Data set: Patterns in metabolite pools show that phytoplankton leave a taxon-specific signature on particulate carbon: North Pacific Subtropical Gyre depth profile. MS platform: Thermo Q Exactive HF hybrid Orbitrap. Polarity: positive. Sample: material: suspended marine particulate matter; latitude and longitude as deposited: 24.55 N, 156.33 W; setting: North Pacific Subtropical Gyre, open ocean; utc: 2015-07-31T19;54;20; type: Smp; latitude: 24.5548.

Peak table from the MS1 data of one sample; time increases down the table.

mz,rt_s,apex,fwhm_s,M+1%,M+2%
200.972,6,4.0e5,5,-,-
186.956,6,3.6e5,5,-,-
138.103,6,3.5e5,30,-,-
111.056,6,3.2e5,27,-,-
144.982,6,3.0e5,1,-,-
151.098,6,2.9e5,3,-,-
195.994,6,2.7e5,19,-,-
181.988,6,2.5e5,2,-,-
186.981,6,2.5e5,1,-,-
182.136,6,2.4e5,3,-,-
152.995,6,2.3e5,29,-,-
136.087,6,2.3e5,15,-,-
169.109,6,1.9e5,3,-,-
168.113,6,1.8e5,29,-,-
163.098,6,1.8e5,3,-,-
131.534,6,1.8e5,2,-,-
153.114,6,1.7e5,3,-,-
153.077,6,1.5e5,16,-,-
126.972,6,1.4e5,5,-,-
168.077,6,1.3e5,29,-,-
172.978,6,9.4e4,4,-,-
197.048,6,8.6e4,2,-,-
373.081,6,8.3e4,7,-,-
134.071,6,8.2e4,9,-,-
177.114,6,8.1e4,2,-,-
178.109,6,7.3e4,24,-,-
152.017,6,6.8e4,29,-,-
102.971,6,5.9e4,3,-,-
193.109,6,5.7e4,2,-,-
225.098,6,5.6e4,3,-,-
121.076,6,5.5e4,4,-,-
155.975,6,5.5e4,3,-,-
166.991,6,5.5e4,3,-,-
130.978,6,5.3e4,1,-,-
227.057,6,5.0e4,5,-,-
242.048,6,4.9e4,4,-,-
232.119,6,4.9e4,2,-,-
223.988,6,5.7e5,7,-,-
165.983,6,2.9e5,7,-,-
176.972,6,2.7e5,9,-,-
124.051,6,2.2e5,3,-,-
152.118,6,1.9e5,29,-,-
178.991,6,1.9e5,16,-,-
96.081,6,1.4e5,29,-,-
214.064,6,1.1e5,5,-,-
184.540,6,7.5e4,29,-,-
140.951,6,6.1e4,3,-,-
142.967,6,5.1e4,2,-,-
389.112,6,8.3e4,12,-,-
172.957,7,6.1e5,29,-,-
156.077,7,2.5e5,30,-,-
236.072,7,1.3e5,23,-,-
354.033,7,4.9e4,19,-,-
96.069,7,4.9e4,6,-,-
97.065,7,4.3e5,17,-,-
173.092,7,8.7e4,29,-,-
189.959,8,4.8e4,6,-,-
110.520,8,7.7e4,10,-,-
129.091,8,5.5e5,13,-,-
116.079,8,5.0e4,5,-,-
122.072,9,7.5e5,27,-,-
100.040,9,5.7e5,30,-,-
110.072,9,5.7e5,4,-,-
113.108,9,5.5e5,30,-,-
144.077,9,3.0e5,29,-,-
151.098,9,1.8e5,3,-,-
161.117,9,1.1e5,15,-,-
108.056,9,7.5e4,16,-,-
112.063,9,7.2e4,5,-,-
111.081,9,3.6e5,13,-,-
133.065,9,8.2e4,11,-,-
145.061,9,2.7e5,29,-,-
95.019,9,1.2e5,10,-,-
103.095,9,1.1e5,16,-,-
172.072,9,8.7e4,29,-,-
135.044,9,6.8e4,17,-,-
147.080,9,5.3e4,12,-,-
99.081,10,6.8e5,13,7,-
107.086,10,2.3e5,16,-,-
445.121,10,1.4e5,10,31,-
146.093,10,1.2e5,29,-,-
150.040,10,4.9e4,7,-,-
115.076,10,6.5e5,12,-,-
93.022,10,3.1e5,10,-,-
100.051,10,3.0e5,20,-,-
93.070,10,1.2e5,16,-,-
155.143,10,7.3e4,27,-,-
133.101,10,7.2e4,22,-,-
107.050,10,6.1e4,9,-,-
171.138,10,2.4e5,28,-,-
123.067,10,1.1e5,12,-,-
161.092,10,9.3e4,29,-,-
94.006,10,7.7e4,9,-,-
137.133,10,7.2e4,28,-,-
206.141,10,6.2e4,29,-,-
149.096,10,6.1e4,12,-,-
183.088,10,5.2e4,29,-,-
187.119,10,5.1e4,5,-,-
120.085,10,4.7e4,8,-,-
156.102,10,4.6e4,4,-,-
143.107,11,5.2e5,15,9,-
139.112,11,3.2e5,17,-,-
163.075,11,1.2e5,28,-,-
133.086,11,5.1e4,5,-,-
127.076,11,3.1e5,19,-,-
215.164,11,1.2e5,14,-,-
113.097,11,4.7e5,13,-,-
109.102,11,3.5e5,24,-,-
153.128,11,2.2e5,19,-,-
108.045,11,1.1e5,13,-,-
177.087,11,6.8e4,29,-,-
157.061,11,5.8e4,11,-,-
125.096,12,4.5e5,17,-,-
127.112,12,3.6e5,19,-,-
157.122,12,3.1e5,19,-,-
137.060,12,1.3e5,22,-,-
123.092,12,8.3e4,16,-,-
179.107,12,5.6e4,4,-,-
183.175,12,5.4e4,27,-,-
94.066,12,7.3e5,17,-,-
110.522,12,2.8e5,7,-,-
123.117,12,1.5e5,23,-,-
183.989,12,1.1e5,6,-,-
217.180,12,9.9e4,26,-,-
145.122,12,9.6e4,17,-,-
149.060,12,9.2e4,26,-,-
134.064,12,9.1e4,27,-,-
204.139,12,7.7e4,28,-,-
199.170,13,5.0e5,27,-,-
116.107,13,3.2e5,17,-,-
111.117,13,2.6e5,27,-,-
169.122,13,2.0e5,25,-,-
171.102,13,1.0e5,9,-,-
131.107,13,6.8e4,11,-,-
202.053,13,6.0e4,8,-,-
197.154,13,8.3e4,26,-,-
169.141,13,7.8e4,18,-,-
238.130,13,5.7e4,29,-,-
122.045,13,5.4e4,5,-,-
197.993,13,4.8e4,5,-,-
101.080,13,1.0e5,23,-,-
167.143,13,6.5e4,27,-,-
214.901,13,4.9e4,2,-,-
175.112,13,4.6e4,9,-,-
149.092,14,1.1e5,31,-,-
105.070,14,6.2e4,24,-,-
97.102,14,6.2e4,21,-,-
131.118,14,5.6e4,29,-,-
237.149,14,4.8e4,5,-,-
143.082,14,2.6e5,29,-,-
184.076,14,1.7e5,24,-,-
109.065,14,1.1e5,19,-,-
132.077,14,9.7e4,29,-,-
183.081,14,6.9e4,16,-,-
121.029,14,4.9e4,20,-,-
133.097,14,4.0e5,30,-,-
95.086,14,3.6e5,22,-,-
151.112,14,1.6e5,22,-,-
130.069,14,7.0e4,29,-,-
139.098,15,3.5e5,29,-,-
170.093,15,3.1e5,29,-,-
155.093,15,1.6e5,29,-,-
159.077,15,1.2e5,29,-,-
181.159,15,5.7e4,7,-,-
185.115,15,5.5e5,21,8,-
161.096,15,1.7e5,25,-,-
98.985,15,9.0e4,29,-,-
190.119,15,5.8e4,28,-,-
185.154,15,1.9e5,26,-,-
141.127,15,1.2e5,27,-,-
519.140,15,1.2e5,19,-,-
200.173,15,7.3e4,26,-,-
105.034,15,6.0e4,26,-,-
125.108,15,5.6e4,10,-,-
171.088,15,5.3e4,29,-,-
436.343,15,5.0e4,23,-,-
177.128,15,4.9e4,22,-,-
216.095,16,2.5e5,18,-,-
145.097,16,2.2e5,29,-,-
142.123,16,1.3e5,29,-,-
144.138,16,1.0e5,26,-,-
195.102,16,8.6e4,20,-,-
199.119,16,7.5e4,29,-,-
213.185,16,7.2e4,25,-,-
107.071,16,6.5e5,20,-,-
180.160,16,5.4e5,2,-,-
208.191,16,3.4e5,22,-,-
259.148,16,3.1e5,2,-,-
141.091,16,3.1e5,22,-,-
151.098,16,2.5e5,6,-,-
273.127,16,2.5e5,2,-,-
102.067,16,2.5e5,16,-,-
159.011,16,2.2e5,3,-,-
155.107,16,2.2e5,25,-,-
198.185,16,1.9e5,32,-,-
153.091,16,1.8e5,28,-,-
200.038,16,1.7e5,3,-,-
117.103,16,1.6e5,28,-,-
142.061,16,1.6e5,29,-,-
157.086,16,1.6e5,27,-,-
